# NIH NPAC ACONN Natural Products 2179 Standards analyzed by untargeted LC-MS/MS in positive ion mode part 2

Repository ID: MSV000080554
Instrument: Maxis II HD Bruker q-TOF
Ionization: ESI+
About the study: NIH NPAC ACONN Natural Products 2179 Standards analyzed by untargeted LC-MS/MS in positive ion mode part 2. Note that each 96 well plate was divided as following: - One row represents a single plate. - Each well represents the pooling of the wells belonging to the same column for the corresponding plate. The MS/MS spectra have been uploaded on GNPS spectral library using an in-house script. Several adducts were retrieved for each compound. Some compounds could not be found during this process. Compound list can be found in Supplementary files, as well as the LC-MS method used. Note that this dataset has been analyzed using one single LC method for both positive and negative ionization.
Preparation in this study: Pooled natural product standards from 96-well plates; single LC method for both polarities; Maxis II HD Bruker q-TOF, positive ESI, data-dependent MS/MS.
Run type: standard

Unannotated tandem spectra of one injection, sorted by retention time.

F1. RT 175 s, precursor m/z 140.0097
strong (>30%): 78.9947 80.9930 97.0088 99.0007 124.9601
medium (5-30%): 108.9696 110.0077 123.9946 124.9957 127.9523

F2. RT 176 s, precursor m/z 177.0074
strong (>30%): 95.0086 96.0061 104.0144
medium (5-30%): 86.0027 86.9951 105.0120 116.0056 117.0035 125.0098 147.0063

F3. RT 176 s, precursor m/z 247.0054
strong (>30%): 143.0117 143.9811 153.8964 159.0065 168.9161 171.9039 186.9281 187.0018
medium (5-30%): 125.0011 168.9900

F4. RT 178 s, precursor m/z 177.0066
strong (>30%): 95.0090 104.0133
medium (5-30%): 86.0036 86.9927 96.0058 116.0048 117.0044 118.0015 126.0088 147.0060

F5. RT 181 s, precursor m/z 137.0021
strong (>30%): 86.0044 86.9927 95.0086 95.9979 104.0131
medium (5-30%): 77.9875 87.9278 97.0060 116.0073 125.0085

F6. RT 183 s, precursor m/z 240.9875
strong (>30%): 84.9590 180.9844
medium (5-30%): 102.9684 105.0688 120.9821 139.9992 143.0101 152.9869 162.9729 198.9942

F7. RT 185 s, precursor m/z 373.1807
strong (>30%): 134.9791 152.9903 171.0003 212.9929 334.1742
medium (5-30%): 95.0850 109.1006 231.0038 243.0919 334.6754

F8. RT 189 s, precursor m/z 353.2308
strong (>30%): 353.2304
medium (5-30%): 335.2210
weak (<5%): 95.0212 110.0597 121.0663 165.0556 171.0065 191.0730 280.1747 295.0757

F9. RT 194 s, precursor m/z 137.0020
strong (>30%): 86.9922 95.0089 95.9988 104.0140
medium (5-30%): 76.9967 77.9874 86.0023 87.9969 97.0043 116.0053

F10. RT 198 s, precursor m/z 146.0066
strong (>30%): 86.9863 90.9481 95.0103 95.9973 104.0134
medium (5-30%): 87.9920 88.0033 88.9544 125.0123 136.9151

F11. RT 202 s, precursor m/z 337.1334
strong (>30%): 134.9782 152.9889 307.1308
medium (5-30%): 95.0107 95.0851 116.0063 171.0009 212.9974 277.1290 298.1271

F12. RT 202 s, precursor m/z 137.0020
strong (>30%): 86.9926 95.0094 95.9989 104.0138
medium (5-30%): 76.9985 77.9880 86.0038 87.9956 97.0016 116.0072

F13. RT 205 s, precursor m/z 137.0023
strong (>30%): 77.9861 86.9934 95.0094 95.9971 104.0130
medium (5-30%): 86.0032 87.0471 96.9999 105.0086 118.9450

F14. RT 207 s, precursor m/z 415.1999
strong (>30%): 98.9749 237.0284 346.1910 346.6948
medium (5-30%): 119.0850 133.1053 145.1004 201.0082 219.0172 376.1903

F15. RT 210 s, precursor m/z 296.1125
strong (>30%): 95.0089 104.0138 134.9774 152.9892 188.0960 209.0936 218.0980 227.1033 257.1058
medium (5-30%): 212.9934

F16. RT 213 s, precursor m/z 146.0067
strong (>30%): 86.9921 95.0069 95.9983 102.9495 116.0038 118.0007 125.0113 126.9391 132.9303
medium (5-30%): 94.9931

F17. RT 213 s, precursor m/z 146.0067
strong (>30%): 71.9570 77.9894 86.9926 95.0086 95.9995 104.0141
medium (5-30%): 87.9283 87.9885 95.1043 116.9813

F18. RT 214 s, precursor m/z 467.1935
strong (>30%): 467.1966
medium (5-30%): 105.0325 407.1784
weak (<5%): 95.0901 117.0691 184.0802 189.1582 274.0878 293.1856 330.7390

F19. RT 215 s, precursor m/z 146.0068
strong (>30%): 77.9854 86.0018 95.0081 95.9978 104.0137
medium (5-30%): 72.9920 86.9903 103.8963 116.0059 124.9874

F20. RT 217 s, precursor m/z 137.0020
strong (>30%): 86.0032 86.9916 95.0076 95.9986 104.0141
medium (5-30%): 77.0003 77.9850 97.0055 103.9897 116.0062

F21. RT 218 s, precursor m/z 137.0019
strong (>30%): 77.9876 86.0028 86.9925 95.0084 95.9989 104.0143
medium (5-30%): 76.9994 84.9845 97.0007 107.0030

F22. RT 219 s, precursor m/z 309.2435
strong (>30%): 74.9294 152.9457 170.9563 188.9681 248.9680
medium (5-30%): 91.0538 93.0706 105.0703 230.9613 309.2455

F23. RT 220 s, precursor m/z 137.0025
strong (>30%): 86.9921 95.0093 95.9989
medium (5-30%): 76.9967 77.9881 86.0037 87.9971 102.9538 104.0140 116.0059

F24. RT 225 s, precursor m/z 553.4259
strong (>30%): 157.1006 553.4279
medium (5-30%): 105.0669 133.0998 145.1004 146.1063 159.1171 199.1443 339.2215 351.1942

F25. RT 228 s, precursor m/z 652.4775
strong (>30%): 109.1001 135.1184 147.1158 187.1498 189.1678 323.2756 405.3503 406.3550 423.3691 585.4236

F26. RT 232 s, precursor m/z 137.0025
strong (>30%): 86.0048 86.9923 95.0085 95.9988 104.0145
medium (5-30%): 76.9957 77.9879 87.9894 97.0088 116.0057

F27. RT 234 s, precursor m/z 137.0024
strong (>30%): 86.0037 86.9909 95.0095 95.9978 104.0143
medium (5-30%): 77.9865 97.0064 99.0041 105.0089 116.0065

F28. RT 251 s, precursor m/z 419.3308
strong (>30%): 81.0694 109.1010 129.0704 133.0987 142.0775 155.0872 171.1169 183.1176 197.1337 419.3337

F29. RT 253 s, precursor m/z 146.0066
strong (>30%): 86.0019 86.9910 95.0091 95.9989 99.0068
medium (5-30%): 74.9708 92.0504 95.9820 104.0156 107.9886

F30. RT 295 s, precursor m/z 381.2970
strong (>30%): 90.9779 109.1078 147.0277 150.9733 157.0149 184.8893 186.9704 196.0006 223.0916 355.1050
